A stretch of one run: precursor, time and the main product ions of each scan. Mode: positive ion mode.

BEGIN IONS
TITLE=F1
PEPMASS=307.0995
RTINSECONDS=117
89.013 3
94.020 3
95.042 3
100.034 3
109.027 4
115.001 3
119.047 4
122.035 3
123.079 3
124.041 5
128.034 8
158.048 21
161.065 2
243.116 3
259.079 3
287.100 3
305.140 100
307.101 17
END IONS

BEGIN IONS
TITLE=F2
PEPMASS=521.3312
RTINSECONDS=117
102.050 33
123.079 4
128.071 3
184.142 5
302.179 16
303.184 3
485.353 100
486.357 30
487.360 4
END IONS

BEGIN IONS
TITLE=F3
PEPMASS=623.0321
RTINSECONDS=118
269.921 4
289.925 5
331.939 8
333.935 4
351.947 5
353.941 4
393.961 18
413.968 10
415.964 10
455.980 13
457.977 5
475.987 17
477.984 31
478.981 4
540.003 83
541.005 8
558.015 28
623.032 100
END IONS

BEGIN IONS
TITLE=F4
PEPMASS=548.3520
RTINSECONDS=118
84.037 2
102.050 23
128.071 2
184.145 3
302.181 14
307.097 4
485.354 100
486.356 30
487.359 3
END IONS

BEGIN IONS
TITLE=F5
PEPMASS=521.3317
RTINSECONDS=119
102.050 30
103.054 3
123.079 4
128.070 3
184.141 4
302.180 15
303.183 4
485.354 100
486.357 28
487.360 4
END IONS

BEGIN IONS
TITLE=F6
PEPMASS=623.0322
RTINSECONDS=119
289.926 4
329.944 4
331.940 9
351.948 6
393.960 16
413.968 12
415.964 13
455.980 14
457.976 4
475.989 16
477.983 31
540.003 83
541.007 10
558.014 24
559.020 4
623.032 100
END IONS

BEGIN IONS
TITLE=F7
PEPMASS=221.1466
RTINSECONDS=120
68.006 4
79.009 11
81.024 39
82.028 5
84.035 16
85.021 5
91.013 4
95.042 12
100.982 5
102.050 68
123.080 100
124.083 5
128.071 8
135.051 4
143.093 5
150.936 7
163.039 4
204.110 4
END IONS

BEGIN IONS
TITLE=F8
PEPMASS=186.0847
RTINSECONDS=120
81.024 7
82.019 24
83.003 11
85.022 3
91.011 3
100.034 10
105.027 3
120.970 6
123.042 5
126.002 8
130.053 3
138.984 7
141.037 5
143.042 3
160.046 3
180.997 3
184.045 3
186.085 100
END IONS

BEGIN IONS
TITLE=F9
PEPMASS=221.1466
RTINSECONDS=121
58.014 5
79.008 5
81.024 42
82.028 5
84.036 25
85.019 5
95.043 10
100.982 6
102.050 97
103.053 4
119.049 4
121.063 5
123.079 100
124.083 10
128.070 8
140.110 15
202.080 4
203.093 4
END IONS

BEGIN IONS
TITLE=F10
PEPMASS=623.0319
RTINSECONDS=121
287.931 4
289.926 4
331.941 7
333.935 4
351.948 6
373.955 4
393.961 18
413.967 12
415.965 9
455.982 15
457.978 5
475.989 19
477.984 32
540.003 88
541.006 11
558.014 29
559.018 5
623.032 100
END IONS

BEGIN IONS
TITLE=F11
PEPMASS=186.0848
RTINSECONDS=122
79.009 3
81.025 3
82.020 26
83.004 3
85.019 3
86.016 3
91.010 4
100.035 4
109.024 6
109.060 3
112.988 3
115.014 4
116.934 3
123.079 3
126.000 9
126.055 7
162.988 3
186.084 100
END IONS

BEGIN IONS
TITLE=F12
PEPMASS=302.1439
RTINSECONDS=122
79.007 16
81.023 11
82.021 14
84.984 9
86.053 10
89.016 18
91.010 32
102.051 50
111.005 12
119.011 100
120.016 12
121.027 24
123.042 14
123.078 22
124.077 9
129.017 11
133.051 12
170.088 21
END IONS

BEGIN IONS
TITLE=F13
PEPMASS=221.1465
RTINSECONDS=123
79.008 5
81.024 37
84.035 18
85.020 3
93.027 4
95.043 12
100.982 4
102.050 84
103.051 2
105.028 3
121.064 5
123.079 100
124.083 11
128.070 10
140.109 9
184.142 4
END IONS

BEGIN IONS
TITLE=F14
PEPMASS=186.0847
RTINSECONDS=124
81.025 4
82.019 31
83.004 8
83.041 6
85.022 5
91.009 7
95.043 5
98.935 4
100.034 7
105.030 3
109.025 5
112.989 3
126.001 6
126.056 7
138.982 13
162.989 7
168.076 4
186.085 100
END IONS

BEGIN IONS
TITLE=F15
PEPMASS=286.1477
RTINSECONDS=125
81.024 14
83.004 12
84.035 12
84.983 13
86.015 31
91.011 10
93.026 33
100.034 48
102.050 100
111.005 10
119.011 54
121.027 30
123.078 28
128.070 13
129.019 20
168.108 65
202.154 19
286.151 10
END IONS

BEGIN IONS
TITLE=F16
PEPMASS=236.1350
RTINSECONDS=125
79.008 17
81.024 20
82.021 11
84.036 11
86.050 4
95.044 6
102.050 100
105.029 5
107.045 34
108.049 5
114.016 6
121.064 5
123.044 4
123.080 47
124.075 45
128.070 11
168.109 4
170.088 13
END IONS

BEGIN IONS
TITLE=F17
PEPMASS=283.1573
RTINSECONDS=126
83.004 7
84.983 10
86.015 13
91.010 11
93.027 24
100.034 18
110.031 48
119.011 31
121.027 22
122.033 10
123.041 100
124.049 47
129.019 7
144.014 11
168.108 21
204.087 8
221.115 7
253.091 7
END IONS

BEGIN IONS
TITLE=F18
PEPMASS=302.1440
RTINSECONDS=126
79.008 12
81.023 16
89.016 36
91.011 31
102.050 56
107.045 29
110.030 17
111.004 10
119.012 100
120.015 11
121.027 20
123.041 26
123.080 33
124.048 11
124.077 22
133.050 21
170.088 20
258.151 11
END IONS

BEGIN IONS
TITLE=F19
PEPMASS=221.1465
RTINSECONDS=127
58.013 3
79.007 6
81.024 37
82.027 3
84.036 20
85.020 5
95.043 10
100.981 4
102.050 100
103.054 4
121.064 2
123.079 89
124.083 6
128.070 11
140.109 12
184.142 3
END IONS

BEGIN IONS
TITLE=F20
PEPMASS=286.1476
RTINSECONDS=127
81.025 21
83.004 14
84.984 17
86.015 48
91.011 19
93.027 35
95.044 8
100.034 55
102.050 18
111.005 17
112.036 11
119.012 55
121.027 35
123.080 32
129.019 9
168.109 100
169.112 10
286.147 11
END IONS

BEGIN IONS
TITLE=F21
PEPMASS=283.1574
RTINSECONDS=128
83.004 8
84.984 8
89.015 7
91.010 9
93.027 14
110.032 52
111.037 5
119.011 32
121.027 19
122.032 7
123.042 100
124.049 53
129.018 9
137.047 11
144.013 11
168.108 5
221.116 12
253.091 9
END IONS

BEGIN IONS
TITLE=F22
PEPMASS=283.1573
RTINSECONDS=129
83.004 8
84.984 7
89.015 12
91.011 9
93.027 16
110.031 48
111.004 8
119.012 23
121.027 15
122.034 11
123.042 100
124.049 43
129.018 8
137.047 9
144.015 12
204.088 6
221.116 8
253.092 12
END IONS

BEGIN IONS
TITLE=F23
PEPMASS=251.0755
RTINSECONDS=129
135.031 2
152.007 3
165.017 2
178.015 3
179.023 43
180.026 4
183.031 12
192.032 17
203.023 2
210.045 100
211.048 8
212.041 3
219.046 3
220.054 63
221.057 6
222.050 3
234.047 3
251.076 64
END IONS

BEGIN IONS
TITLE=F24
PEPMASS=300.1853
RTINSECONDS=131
79.008 32
82.019 19
89.015 34
91.011 30
102.050 32
105.029 18
107.045 52
110.031 27
115.000 18
119.011 100
123.042 37
123.079 18
124.049 23
124.075 25
133.050 21
168.108 22
170.088 36
281.088 16
END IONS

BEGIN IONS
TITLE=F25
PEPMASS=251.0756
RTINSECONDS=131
91.010 3
102.050 5
135.032 3
152.007 4
165.017 4
178.015 4
179.022 43
180.027 5
183.031 13
192.032 17
210.045 100
211.048 6
212.042 4
220.054 55
221.057 7
233.062 3
234.048 4
251.076 59
END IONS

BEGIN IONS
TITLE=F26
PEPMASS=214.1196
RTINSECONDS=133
79.007 16
81.024 63
82.021 23
84.036 21
91.010 31
93.028 20
95.043 24
107.045 47
121.061 16
123.043 17
123.080 100
124.075 30
132.923 20
137.060 20
139.040 17
150.936 43
212.104 25
214.120 61
END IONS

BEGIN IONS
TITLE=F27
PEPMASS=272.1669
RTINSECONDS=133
81.024 42
84.036 16
86.998 5
91.011 5
95.043 12
115.000 45
121.063 7
122.062 6
123.042 14
123.080 100
124.080 9
133.014 5
133.065 7
140.108 16
150.059 5
172.142 12
270.151 13
272.166 70
END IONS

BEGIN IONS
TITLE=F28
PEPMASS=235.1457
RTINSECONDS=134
79.008 6
81.024 18
83.028 2
84.036 11
86.015 18
95.043 5
100.034 12
102.050 100
103.054 6
107.045 4
112.037 4
123.079 53
124.079 5
128.071 10
139.077 2
168.108 43
169.111 3
184.141 3
END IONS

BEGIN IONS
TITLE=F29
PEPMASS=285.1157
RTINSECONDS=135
68.985 12
83.004 25
84.983 21
91.010 29
93.027 45
102.050 31
105.029 10
110.031 14
111.004 18
119.011 100
121.027 50
123.042 32
123.079 14
124.048 19
129.018 23
147.032 13
184.142 11
202.155 11
END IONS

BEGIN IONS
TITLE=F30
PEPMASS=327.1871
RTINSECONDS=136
85.019 5
89.016 100
102.049 9
107.032 6
109.025 5
122.034 11
123.043 18
123.079 9
133.051 44
134.056 6
135.047 5
139.040 5
147.049 6
159.050 5
177.083 6
198.122 5
325.156 7
325.197 5
END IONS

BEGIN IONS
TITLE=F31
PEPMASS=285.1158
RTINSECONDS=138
68.985 14
83.004 23
84.983 27
91.010 26
93.027 50
95.006 8
99.003 7
102.050 9
105.029 7
109.025 8
110.031 7
111.004 23
119.011 100
120.014 9
121.027 43
123.042 16
129.018 22
147.033 9
END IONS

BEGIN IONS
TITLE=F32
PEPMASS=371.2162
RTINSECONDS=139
86.999 6
89.016 100
90.020 6
102.051 9
107.030 4
107.045 4
109.027 5
110.031 5
111.077 5
122.034 21
123.042 23
123.079 7
124.047 7
133.050 68
139.040 4
144.012 6
177.083 7
249.115 5
END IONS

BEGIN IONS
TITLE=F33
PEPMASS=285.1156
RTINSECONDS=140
68.985 18
83.004 24
84.984 20
91.011 21
93.027 47
99.002 10
102.050 11
102.999 5
105.030 10
111.004 25
119.011 100
120.015 8
121.027 51
122.032 8
123.042 8
129.018 24
142.090 7
147.032 11
END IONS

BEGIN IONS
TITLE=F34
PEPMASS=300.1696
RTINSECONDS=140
81.024 10
86.015 26
91.011 14
99.002 7
100.034 30
102.050 26
112.036 6
115.000 11
119.011 100
120.015 10
121.027 10
123.042 11
123.079 29
145.016 9
159.035 7
168.108 60
202.082 14
216.099 8
END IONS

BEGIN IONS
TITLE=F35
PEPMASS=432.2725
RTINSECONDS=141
86.999 4
89.016 87
90.019 4
111.077 6
121.027 5
122.034 7
123.041 4
131.034 3
132.009 8
133.050 100
134.053 8
139.041 4
157.054 4
165.045 4
177.083 33
201.085 3
221.115 4
415.245 12
END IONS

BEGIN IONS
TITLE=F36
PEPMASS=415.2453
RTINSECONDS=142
86.999 7
89.016 100
90.020 7
102.050 15
122.034 40
123.040 16
123.080 12
133.050 68
139.041 9
145.017 8
157.056 7
159.033 5
177.084 16
201.086 6
202.083 23
216.099 10
249.116 5
265.094 8
END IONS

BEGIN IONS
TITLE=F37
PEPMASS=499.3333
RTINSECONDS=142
89.016 10
100.033 12
102.050 61
122.034 31
123.042 12
123.080 17
133.049 9
167.064 6
198.122 100
199.125 14
213.121 8
249.114 11
253.089 6
307.098 6
479.242 16
496.240 8
497.236 49
499.332 30
END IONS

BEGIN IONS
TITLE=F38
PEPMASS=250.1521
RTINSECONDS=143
81.024 28
84.035 11
95.042 8
100.034 32
102.050 100
107.045 8
116.032 17
119.012 8
123.042 6
123.080 56
124.077 9
128.071 11
133.065 7
140.072 9
198.123 70
199.126 8
248.142 12
248.181 15
END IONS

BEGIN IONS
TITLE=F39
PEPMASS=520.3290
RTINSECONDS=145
87.000 7
89.016 69
102.050 4
122.033 3
131.033 3
133.050 100
134.054 9
139.040 6
157.054 11
175.066 4
177.084 38
178.087 3
221.115 6
245.118 7
289.148 4
485.353 8
503.301 11
504.307 4
END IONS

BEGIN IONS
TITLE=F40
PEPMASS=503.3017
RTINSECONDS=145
87.000 9
89.016 88
102.050 25
102.997 13
105.029 12
107.030 7
119.011 8
122.034 18
123.041 10
123.080 8
133.050 100
134.054 11
139.040 19
157.054 18
167.063 10
177.083 17
249.114 7
307.099 9
END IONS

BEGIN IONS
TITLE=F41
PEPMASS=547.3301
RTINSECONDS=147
87.000 10
89.016 86
102.050 5
102.998 31
119.011 8
122.033 14
123.042 6
131.035 7
133.050 100
134.053 9
139.040 8
147.033 8
157.054 9
175.068 5
177.084 29
221.115 4
245.118 6
307.100 6
END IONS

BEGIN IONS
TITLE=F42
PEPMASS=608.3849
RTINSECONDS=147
87.000 6
89.016 58
90.019 3
131.034 5
133.050 100
134.054 7
157.054 4
175.067 4
177.083 45
178.087 4
221.115 10
265.146 4
307.100 16
323.096 33
324.100 5
591.359 18
592.362 5
608.385 6
END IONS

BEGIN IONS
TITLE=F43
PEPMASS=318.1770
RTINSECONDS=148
81.024 5
89.016 5
106.025 12
107.045 6
118.048 16
119.011 23
123.080 14
124.075 100
125.078 9
132.009 6
142.088 49
145.016 20
163.044 10
174.119 4
218.078 5
220.109 5
242.117 13
318.177 12
END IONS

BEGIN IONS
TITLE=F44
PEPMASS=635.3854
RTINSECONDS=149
86.999 9
89.016 66
90.020 4
102.998 33
122.034 4
131.034 10
133.050 100
134.054 7
147.033 8
157.055 5
163.066 3
175.068 6
177.084 31
191.064 5
207.099 4
221.115 5
235.095 5
487.195 4
END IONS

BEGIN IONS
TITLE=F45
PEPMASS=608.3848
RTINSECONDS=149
89.016 75
102.998 10
122.034 34
123.041 9
124.047 7
133.050 100
167.063 9
177.084 33
182.052 8
221.115 9
249.114 15
307.101 39
323.095 41
323.134 12
324.099 9
325.107 7
325.148 10
591.358 11
END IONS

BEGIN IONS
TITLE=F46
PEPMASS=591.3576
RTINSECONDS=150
89.015 4
102.998 3
119.010 4
122.033 11
123.042 5
124.049 4
131.034 3
133.050 9
177.083 3
249.111 4
291.153 3
305.122 4
307.100 100
307.141 8
308.104 15
309.111 4
309.160 6
589.287 4
END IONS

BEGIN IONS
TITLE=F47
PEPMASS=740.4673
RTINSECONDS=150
87.000 8
89.016 45
117.053 2
131.035 6
133.050 100
134.054 7
175.067 7
177.084 44
178.088 4
219.099 3
221.115 11
265.146 4
309.177 3
353.205 3
397.235 2
723.440 19
724.444 7
740.468 16
END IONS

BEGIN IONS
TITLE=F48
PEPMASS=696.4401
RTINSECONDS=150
87.000 11
89.015 57
102.998 6
122.034 4
131.035 6
133.050 100
134.054 5
175.068 4
177.083 45
178.086 4
221.115 8
249.116 4
265.145 4
331.115 7
447.200 5
679.414 12
680.417 5
696.439 8
END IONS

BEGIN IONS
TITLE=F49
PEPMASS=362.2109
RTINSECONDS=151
72.981 25
80.009 14
86.999 16
89.016 99
102.027 20
102.050 21
115.036 12
122.036 12
123.043 12
124.045 17
133.050 100
134.054 12
177.084 27
302.181 11
360.204 15
360.229 15
360.299 13
362.214 34
END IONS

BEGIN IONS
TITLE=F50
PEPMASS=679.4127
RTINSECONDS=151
89.016 51
102.998 100
119.011 45
122.034 73
133.051 89
147.034 29
167.062 28
175.069 24
177.086 21
243.061 23
249.114 35
257.108 19
318.175 41
331.114 32
373.132 26
447.199 23
487.193 83
488.200 20
END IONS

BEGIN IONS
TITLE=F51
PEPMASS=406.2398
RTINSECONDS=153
72.981 22
89.016 74
102.026 18
102.051 13
122.036 12
123.043 18
123.079 27
124.045 21
133.050 86
137.061 10
149.026 50
177.084 23
206.092 100
207.094 14
239.124 10
404.160 12
404.189 11
404.235 24
END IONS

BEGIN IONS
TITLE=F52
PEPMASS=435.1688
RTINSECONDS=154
74.997 5
93.012 12
106.025 10
122.033 5
123.041 3
132.009 100
133.012 8
150.022 17
206.055 3
225.079 8
265.093 4
269.073 6
325.104 8
343.117 3
417.157 6
433.183 3
END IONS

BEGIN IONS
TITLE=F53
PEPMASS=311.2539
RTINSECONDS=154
81.024 15
84.036 25
95.043 9
107.046 9
109.025 6
109.061 13
119.047 9
121.064 7
123.042 10
123.080 44
137.061 10
141.057 7
154.091 100
155.094 12
171.119 40
213.172 25
309.151 9
311.255 13
END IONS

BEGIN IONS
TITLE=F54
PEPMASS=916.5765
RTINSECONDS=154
87.000 7
89.016 40
131.034 10
133.050 100
134.055 7
175.068 9
177.083 40
178.088 5
221.116 11
265.143 4
309.177 4
343.116 5
353.203 5
435.168 5
457.152 4
899.554 12
900.555 6
916.577 20
END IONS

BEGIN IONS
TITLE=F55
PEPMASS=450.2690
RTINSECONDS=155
89.016 73
102.997 33
106.025 28
122.034 84
123.042 39
123.080 31
132.008 86
133.051 100
177.084 34
207.067 66
208.071 43
237.114 50
249.115 37
269.076 32
343.118 33
447.217 54
448.223 71
450.273 46
END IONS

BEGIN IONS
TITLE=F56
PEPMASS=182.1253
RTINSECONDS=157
81.024 4
82.021 4
83.029 5
91.010 5
93.028 6
95.042 5
98.942 100
100.033 25
105.029 8
108.041 5
116.956 5
123.043 17
123.080 5
124.074 4
135.078 3
150.095 18
180.051 4
182.126 26
END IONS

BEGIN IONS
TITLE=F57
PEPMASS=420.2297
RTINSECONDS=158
81.024 5
84.036 3
95.043 2
119.011 46
120.015 4
123.042 2
123.079 27
124.083 3
132.009 5
163.045 100
164.048 11
180.073 4
206.093 2
220.109 96
221.113 12
246.128 5
420.229 14
END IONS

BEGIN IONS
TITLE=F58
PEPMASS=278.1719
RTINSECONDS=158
91.011 52
105.030 60
115.015 17
117.032 66
129.033 20
155.054 43
178.049 29
179.056 37
191.058 100
192.064 27
193.073 16
203.059 30
204.067 33
205.076 59
218.085 72
233.110 86
234.114 13
278.173 43
END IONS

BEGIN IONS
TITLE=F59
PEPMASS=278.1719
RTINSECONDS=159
91.011 50
105.029 60
115.015 13
117.031 69
129.033 31
155.054 43
178.049 30
179.056 34
191.058 100
192.065 22
193.072 17
203.060 31
204.067 31
205.076 53
218.085 66
219.089 13
233.111 79
278.172 34
END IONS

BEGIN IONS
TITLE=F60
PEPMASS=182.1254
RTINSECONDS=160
79.008 4
81.024 8
83.028 10
91.011 8
95.042 9
98.942 100
100.034 31
105.029 6
108.040 5
109.060 4
116.957 9
119.047 5
122.059 4
123.044 23
123.079 5
150.093 5
180.052 9
182.126 23
END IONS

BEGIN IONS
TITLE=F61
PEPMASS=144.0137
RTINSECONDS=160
70.948 2
80.005 4
98.983 4
105.030 2
111.982 39
112.990 100
113.994 7
114.987 5
126.001 28
128.025 6
129.032 2
144.014 32
END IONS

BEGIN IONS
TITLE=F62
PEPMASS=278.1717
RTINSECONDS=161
91.011 50
105.029 57
115.015 12
117.031 62
129.034 25
155.054 44
178.049 26
179.056 36
191.058 100
192.064 29
193.073 18
203.060 29
204.067 33
205.075 56
218.085 66
233.110 91
234.114 14
278.173 33
END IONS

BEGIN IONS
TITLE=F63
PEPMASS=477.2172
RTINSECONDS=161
81.024 8
93.011 5
99.039 6
106.025 12
117.052 9
122.033 4
123.042 6
132.008 100
133.012 10
135.066 13
150.022 17
225.079 17
269.073 18
270.076 4
325.105 5
343.116 6
459.207 6
475.248 8
END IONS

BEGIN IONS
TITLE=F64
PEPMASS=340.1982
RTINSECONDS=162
97.023 32
109.025 28
109.060 24
119.012 41
119.048 31
123.042 52
133.065 24
135.045 32
139.042 25
159.085 31
160.029 46
167.112 32
228.064 35
236.107 56
266.119 49
284.131 42
322.186 28
340.198 100
END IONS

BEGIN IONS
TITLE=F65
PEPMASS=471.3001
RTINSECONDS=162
81.025 4
84.035 5
102.050 100
103.053 6
122.034 13
123.042 27
123.080 36
128.070 8
150.033 18
151.041 5
165.048 9
179.077 26
184.141 8
215.103 8
236.105 22
388.201 25
389.204 6
471.301 37
END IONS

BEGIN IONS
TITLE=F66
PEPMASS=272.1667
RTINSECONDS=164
81.024 21
91.010 13
93.027 19
95.044 15
99.998 24
107.045 14
109.061 15
115.000 100
119.047 19
121.064 22
123.043 18
123.080 22
132.009 27
133.066 17
137.024 15
160.100 16
164.970 10
270.202 10
END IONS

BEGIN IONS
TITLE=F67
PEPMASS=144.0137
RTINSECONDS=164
70.946 4
80.003 2
84.965 3
91.010 2
98.984 3
111.982 32
112.990 100
113.995 7
114.985 2
115.014 4
126.000 32
128.027 5
144.015 22
END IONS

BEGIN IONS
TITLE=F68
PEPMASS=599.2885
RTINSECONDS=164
102.050 3
122.034 42
123.040 7
123.079 3
139.063 5
167.063 6
204.088 6
215.104 7
249.115 7
278.173 9
279.175 3
280.094 9
433.197 6
445.184 5
446.190 9
447.194 4
597.273 6
599.289 100
END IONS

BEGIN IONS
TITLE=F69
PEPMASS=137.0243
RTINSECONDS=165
64.989 6
76.992 30
77.999 3
91.010 100
92.015 9
93.026 8
95.006 33
105.004 42
106.007 5
107.010 2
118.028 7
119.012 11
END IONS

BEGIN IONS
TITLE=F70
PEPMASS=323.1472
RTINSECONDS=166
119.022 10
123.043 5
133.066 4
144.022 43
145.025 4
145.067 4
161.052 8
187.071 6
188.055 27
189.058 4
205.083 32
206.085 3
220.063 58
221.066 8
237.092 20
238.095 4
305.135 13
323.147 100
END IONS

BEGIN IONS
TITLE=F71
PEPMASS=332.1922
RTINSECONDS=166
81.024 5
95.042 7
105.029 7
107.045 10
118.048 16
119.048 5
121.063 8
123.043 13
123.080 15
124.075 100
125.078 8
133.065 7
137.061 5
142.088 14
145.067 8
151.041 8
159.085 7
256.134 7
END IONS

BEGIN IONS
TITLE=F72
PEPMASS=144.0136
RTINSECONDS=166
80.003 2
84.966 3
98.986 3
111.982 25
112.990 100
113.991 6
114.990 3
115.014 3
126.001 15
127.005 2
128.025 6
144.015 26
END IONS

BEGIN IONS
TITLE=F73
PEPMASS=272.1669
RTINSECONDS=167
81.024 8
86.999 9
93.027 2
95.043 4
99.997 27
107.045 3
109.061 3
115.000 100
116.004 5
119.047 3
121.063 5
123.043 6
123.079 19
124.081 2
132.029 4
135.046 2
137.061 2
159.086 2
END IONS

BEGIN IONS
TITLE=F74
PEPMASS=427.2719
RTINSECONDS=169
81.024 12
84.036 9
95.043 6
102.050 7
109.061 4
119.047 5
123.043 6
123.080 75
124.082 8
140.109 39
142.088 8
156.106 7
258.151 50
259.155 7
380.269 50
381.271 12
382.249 4
427.273 100
END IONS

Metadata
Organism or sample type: Pseudo-nitzschia multistriata
Instrument: impact HD
Material: culture supernatant (exometabolome)
Extract: methanol; C18 solid phase extraction
Dataset: Pseudo-nitzschia multistriata
